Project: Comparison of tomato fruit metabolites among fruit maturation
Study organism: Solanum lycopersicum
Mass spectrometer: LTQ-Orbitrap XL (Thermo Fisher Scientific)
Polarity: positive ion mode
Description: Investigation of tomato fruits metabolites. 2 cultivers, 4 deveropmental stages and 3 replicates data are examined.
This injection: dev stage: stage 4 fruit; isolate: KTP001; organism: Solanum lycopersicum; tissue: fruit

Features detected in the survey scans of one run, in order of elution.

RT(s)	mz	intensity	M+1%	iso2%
674	129.139	6.2e4	-	-
674	327.088	4.0e4	-	-
674	577.795	3.6e4	-	-
676	340.160	7.6e4	15	-
676	199.302	6.8e4	-	-
676	476.140	6.3e4	-	-
676	561.160	5.3e4	-	-
676	367.196	4.8e4	-	-
676	459.129	4.5e4	36	-
676	325.092	4.0e4	-	-
676	652.273	3.9e4	-	-
676	579.171	3.7e4	-	-
678	193.071	4.3e4	-	-
680	372.129	1.6e5	18	-
680	389.217	6.1e4	-	-
680	187.133	5.9e4	-	-
680	548.197	4.7e4	-	-
682	163.039	2.7e5	9	-
682	295.102	7.9e4	-	-
682	359.170	5.1e4	-	-
682	251.149	5.0e4	-	-
682	383.191	3.8e4	-	-
682	394.244	3.6e4	-	-
682	517.160	3.6e4	-	-
683	209.154	4.7e4	-	-
685	337.149	5.8e4	-	-
685	169.662	5.1e4	-	-
685	354.176	5.0e4	-	-
685	178.175	4.6e4	-	-
685	404.264	3.6e4	-	-
687	389.181	1.0e5	27	-
687	283.118	9.2e4	14	-
687	199.302	6.7e4	-	-
687	434.238	4.1e4	-	-
689	209.117	7.7e4	-	-
689	577.994	4.0e4	-	-
691	285.133	1.1e5	16	-
691	191.107	3.5e4	-	-
693	474.176	1.6e5	22	-
693	325.113	1.4e5	13	23
693	307.165	9.6e4	-	-
693	411.113	8.9e4	-	-
693	577.915	3.4e4	-	-
695	143.107	5.3e4	-	-
695	327.087	3.8e4	-	-
695	231.050	3.6e4	-	-
695	393.103	3.6e4	-	-
696	327.093	4.7e4	-	-
698	232.191	8.1e4	-	-
698	213.112	7.3e4	-	-
698	392.191	5.7e4	-	-
698	369.191	4.2e4	-	-
698	246.170	4.1e4	-	-
700	225.149	2.3e5	15	-
700	189.127	2.2e5	15	-
700	404.228	1.0e5	17	-
700	327.082	4.9e4	-	-
700	191.085	3.7e4	-	-
700	420.223	3.7e4	-	-
702	195.088	2.9e5	12	-
704	276.217	6.5e4	-	-
704	290.150	3.8e4	-	-
706	359.170	5.6e4	-	-
706	356.192	5.0e4	-	-
706	177.112	4.8e4	-	-
708	309.191	1.1e5	-	-
708	147.138	7.7e4	-	-
708	129.127	7.4e4	-	-
708	578.225	3.8e4	-	-
708	111.117	3.7e4	-	-
708	578.253	3.6e4	-	-
709	397.186	4.3e4	-	-
709	577.847	3.8e4	-	-
713	905.256	1.3e5	42	-
715	440.148	3.7e4	-	-
715	577.744	3.4e4	-	-
717	388.254	5.4e4	-	-
717	577.970	4.1e4	-	-
719	596.255	3.1e5	26	-
719	487.192	1.4e5	31	-
719	325.139	1.3e5	-	-
719	444.165	4.2e4	-	-
719	504.218	3.4e4	-	-
721	456.171	1.2e5	-	-
721	225.076	6.7e4	-	-
721	199.301	6.0e4	-	-
721	318.191	5.2e4	-	-
721	171.138	4.8e4	-	-
721	340.103	4.1e4	-	-
721	352.233	3.6e4	-	-
721	404.155	3.5e4	-	-
726	252.087	1.7e5	14	-
726	327.066	6.8e4	-	-
726	206.081	6.2e4	-	-
726	339.107	5.4e4	-	-
726	147.044	4.5e4	-	-
726	320.243	3.7e4	-	-
728	302.160	3.7e4	-	-
730	199.296	6.8e4	-	-
730	274.201	4.8e4	-	-
730	389.217	4.2e4	-	-
730	199.293	3.6e4	-	-
730	577.760	3.4e4	-	-
732	540.229	1.9e5	24	-
732	361.149	7.7e4	22	-
732	577.871	3.5e4	-	-
733	577.941	5.5e4	-	-
733	199.096	3.9e4	-	-
735	197.081	5.2e4	-	-
735	373.113	4.5e4	-	-
735	346.222	4.1e4	-	-
737	195.088	2.6e5	-	-
737	286.111	4.9e4	-	-
738	229.143	8.6e4	16	-
738	219.154	7.3e4	-	-
738	578.093	4.6e4	-	-
740	190.049	4.0e4	-	-
741	205.143	1.7e5	-	-
741	264.147	1.3e5	35	-
741	231.050	1.1e5	-	-
741	131.049	9.1e4	-	-
741	327.078	6.8e4	-	-
741	367.196	4.7e4	-	-
741	127.112	4.2e4	-	-
741	190.062	4.1e4	-	-
741	187.133	4.1e4	-	-
741	190.046	3.9e4	-	-
741	190.074	3.8e4	-	-
741	190.077	3.6e4	-	-
741	220.146	3.5e4	-	-
743	411.113	2.9e5	20	-
743	384.223	1.4e5	16	-
743	211.133	7.5e4	-	-
743	375.092	5.3e4	-	-
743	577.949	4.5e4	-	-
743	509.177	4.4e4	-	-
743	169.122	4.3e4	-	-
743	201.008	4.2e4	-	-
743	578.147	4.0e4	-	-
743	190.070	3.9e4	-	-
744	393.103	1.7e5	-	-
744	336.155	1.5e5	29	-
744	199.301	7.1e4	-	-
744	249.060	6.5e4	-	-
744	408.223	5.2e4	-	-
744	190.066	4.2e4	-	-
744	190.052	4.1e4	-	-
744	578.291	3.9e4	-	-
744	578.317	3.5e4	-	-
745	596.219	1.8e5	27	-
745	327.068	7.1e4	-	-
745	190.058	4.3e4	-	-
745	109.028	3.5e4	-	-
747	577.932	3.8e4	-	-
749	717.185	5.0e4	-	-
749	484.200	3.7e4	-	-
750	327.072	5.5e4	-	-
752	163.039	6.7e4	-	-
754	577.864	4.4e4	-	-
754	578.039	4.0e4	-	-
754	577.839	4.0e4	-	-
757	201.112	8.4e4	-	-
757	525.218	6.1e4	31	-
757	675.320	3.4e4	-	-
759	199.302	6.7e4	-	-
759	170.118	6.3e4	-	-
759	188.128	6.3e4	-	-
759	363.165	4.9e4	-	-
761	543.156	1.1e5	19	-
761	486.197	3.6e4	-	-
763	503.224	5.7e4	-	-
763	329.159	5.4e4	-	-
763	285.133	4.3e4	-	-
764	577.980	4.2e4	-	-
764	337.176	3.4e4	-	-
766	227.164	6.2e4	-	-
766	295.102	4.9e4	-	-
766	577.944	4.3e4	-	-
766	290.232	3.7e4	-	-
768	712.266	9.6e4	34	-
768	578.157	4.4e4	-	-
768	374.144	3.5e4	-	-
770	462.176	5.3e4	-	-
770	327.066	5.0e4	-	-
772	540.229	8.8e4	14	-
772	444.165	3.7e4	-	-
773	339.107	2.1e5	21	-
773	172.133	1.0e5	-	-
773	199.300	6.3e4	-	-
773	207.138	4.3e4	-	-
773	178.036	3.9e4	-	-
773	548.234	3.4e4	-	-
775	147.044	1.0e5	-	-
775	327.062	5.8e4	-	-
779	207.065	3.7e4	-	-
779	244.191	3.5e4	-	-
781	209.154	2.5e5	16	-
781	272.222	1.1e5	-	-
781	191.143	9.4e4	-	-
781	286.111	5.0e4	-	-
786	652.281	9.1e4	-	-
786	290.196	6.7e4	-	-
786	189.127	5.3e4	-	-
786	693.235	5.2e4	28	-
786	578.240	4.6e4	-	-
786	362.144	3.5e4	-	-
788	654.297	1.0e5	27	-
790	506.223	5.6e4	-	-
790	264.147	5.6e4	-	-
790	223.133	3.6e4	-	-
792	337.187	1.0e5	-	-
792	199.303	7.0e4	-	-
794	624.213	6.1e4	26	-
794	270.116	4.7e4	-	-
795	406.134	4.6e4	-	-
797	474.176	2.8e5	26	-
797	492.186	1.4e5	28	-
801	432.280	5.8e4	-	-
801	327.049	5.2e4	-	-
803	635.265	4.8e4	-	-
803	578.137	4.3e4	-	-
805	145.050	2.8e5	-	-
805	108.044	3.4e4	-	-
807	240.159	9.8e4	-	-
807	153.127	8.0e4	-	-
807	327.055	6.0e4	-	-
807	419.191	5.7e4	-	-
807	578.065	3.8e4	-	-
807	235.175	3.5e4	-	-
808	195.088	3.1e5	-	-
808	258.170	1.2e5	-	-
808	420.223	1.2e5	30	-
808	321.192	1.1e5	-	-
808	437.202	5.3e4	-	-
808	448.181	3.8e4	-	-
810	232.191	7.8e4	-	-
810	312.123	3.4e4	-	-
812	335.124	5.5e4	-	-
814	330.134	1.3e5	18	-
816	536.197	4.8e4	-	-
816	197.081	4.1e4	-	-
818	235.185	5.5e4	-	-
818	235.176	4.6e4	-	-
818	409.243	4.0e4	-	-
818	227.164	3.4e4	-	-
821	249.060	1.2e5	-	-
821	231.050	1.0e5	-	-
821	199.303	6.4e4	-	-
821	327.105	5.9e4	-	-
821	105.018	5.3e4	-	-
823	410.202	1.1e5	17	-
823	327.099	5.6e4	-	-
825	375.165	1.2e5	23	-
828	327.091	4.7e4	-	-
828	430.134	3.9e4	-	-
830	406.243	8.0e4	26	-
830	378.212	5.0e4	-	-
830	199.133	4.7e4	-	-
830	361.186	4.7e4	-	-
832	181.122	9.3e4	-	-
832	327.083	6.3e4	-	-
834	353.166	6.6e4	-	-
836	648.271	2.5e5	22	7
836	516.229	1.7e5	24	-
836	135.117	1.2e5	-	-
836	652.281	8.9e4	27	-
836	339.107	6.9e4	-	-
836	172.153	5.1e4	-	-
836	315.180	3.6e4	-	-
836	333.191	3.4e4	-	-
838	473.202	9.7e4	22	-
838	153.127	7.6e4	15	-
838	207.138	7.1e4	-	-
838	197.117	6.6e4	-	-
838	411.113	6.3e4	-	-
838	474.176	6.3e4	-	-
838	107.086	5.8e4	-	-
838	327.075	5.4e4	-	-
840	387.201	1.0e5	22	-
840	492.186	1.0e5	21	-
842	225.149	9.6e4	-	-
842	327.068	5.5e4	-	-
842	476.191	5.2e4	39	-
842	638.244	3.5e4	-	-
845	145.050	2.8e5	-	-
845	502.228	7.5e4	-	-
845	615.241	6.7e4	37	-
845	207.102	5.7e4	-	-
847	422.202	2.2e5	17	-
847	243.123	1.6e5	10	-
847	187.133	7.4e4	-	-
847	499.219	3.8e4	-	-
849	225.112	8.2e4	-	-
849	335.184	5.5e4	-	-
849	430.255	4.2e4	-	-
851	556.204	6.7e4	-	-
851	577.979	3.5e4	-	-
855	235.184	3.4e4	-	-
857	204.105	1.5e5	13	-
857	249.060	9.2e4	-	-
857	185.117	6.1e4	-	-
857	327.091	4.8e4	-	-
858	411.113	1.4e5	-	-
858	473.202	8.2e4	-	-
858	364.197	6.6e4	-	-
860	354.176	9.3e4	-	-
860	543.156	7.0e4	-	-
860	167.107	7.0e4	-	-
860	327.082	6.0e4	-	-
860	490.228	4.7e4	29	-
860	578.213	4.5e4	-	-
862	189.127	4.5e4	-	-
864	456.186	2.1e5	25	-
864	473.213	1.8e5	23	-
864	629.257	1.4e5	32	-
866	578.222	3.4e4	-	-
867	327.077	5.4e4	-	-
867	648.271	3.9e4	-	-
869	761.250	6.1e4	-	-
869	578.247	5.3e4	-	-
869	643.272	5.0e4	-	-
871	393.103	8.1e4	-	-
873	231.050	6.9e4	-	-
873	476.307	6.6e4	-	-
873	187.126	5.0e4	-	-
873	577.959	3.8e4	58	-
873	199.291	3.6e4	-	-
874	479.202	5.9e4	29	-
874	742.212	4.0e4	-	-
876	446.181	7.5e4	-	-
876	505.134	4.7e4	-	-
876	578.099	4.5e4	-	-
876	578.076	3.4e4	-	-
878	215.128	6.6e4	-	-
878	487.123	5.3e4	-	-
880	199.294	7.2e4	-	-
880	284.128	4.7e4	-	-
882	286.111	1.3e5	-	-
882	304.121	8.1e4	-	-
885	273.087	1.4e5	-	-
885	245.092	7.2e4	-	-
885	578.323	3.7e4	-	-
887	247.190	5.2e4	-	-
887	682.255	3.8e4	-	-
889	195.088	2.9e5	-	-
889	430.255	1.8e5	15	-
891	199.295	7.0e4	-	-
891	657.252	5.3e4	64	-
891	246.170	4.6e4	-	-
891	412.179	3.9e4	-	-
892	163.133	1.5e5	9	-
892	327.062	6.6e4	-	-
892	448.181	5.8e4	-	-
892	271.165	3.6e4	-	-
896	455.191	3.0e5	-	-
896	199.096	2.9e5	10	-
896	361.149	2.6e5	22	-
896	303.090	2.3e5	15	-
896	378.176	1.6e5	16	-
896	181.086	1.3e5	-	-
896	437.180	1.0e5	25	-
896	163.075	8.0e4	-	-
896	165.091	7.2e4	-	-
896	296.197	5.0e4	-	-
896	436.342	4.7e4	-	-
896	343.139	4.5e4	-	-
896	465.281	3.9e4	-	-
896	577.907	3.7e4	-	-
896	1101.696	3.4e4	-	-
898	214.180	8.0e4	-	-
898	419.170	6.7e4	-	-
898	495.183	6.0e4	-	-
898	123.117	5.6e4	-	-
898	527.121	5.4e4	-	-
898	518.260	4.5e4	-	-
898	145.101	4.5e4	-	-
898	147.117	3.9e4	-	-
898	415.160	3.6e4	-	-
900	455.248	7.6e4	-	-
900	256.078	4.9e4	-	-
900	472.275	4.7e4	-	-
900	414.233	4.5e4	-	-
900	578.091	3.8e4	-	-
902	235.185	4.7e4	-	-
902	235.175	3.7e4	-	-
903	577.798	3.4e4	90	-
905	189.149	1.4e5	-	-
905	368.228	9.5e4	10	-
905	351.201	6.0e4	-	-
905	333.191	5.4e4	-	-
907	153.127	9.1e4	-	-
907	171.138	7.4e4	-	-
907	135.117	3.7e4	-	-
911	207.138	2.8e5	16	-
911	249.060	9.2e4	-	-
911	456.194	7.1e4	-	-
911	327.062	6.5e4	-	-
911	516.229	4.4e4	-	-
911	149.060	3.9e4	-	-
913	247.190	9.2e4	-	-
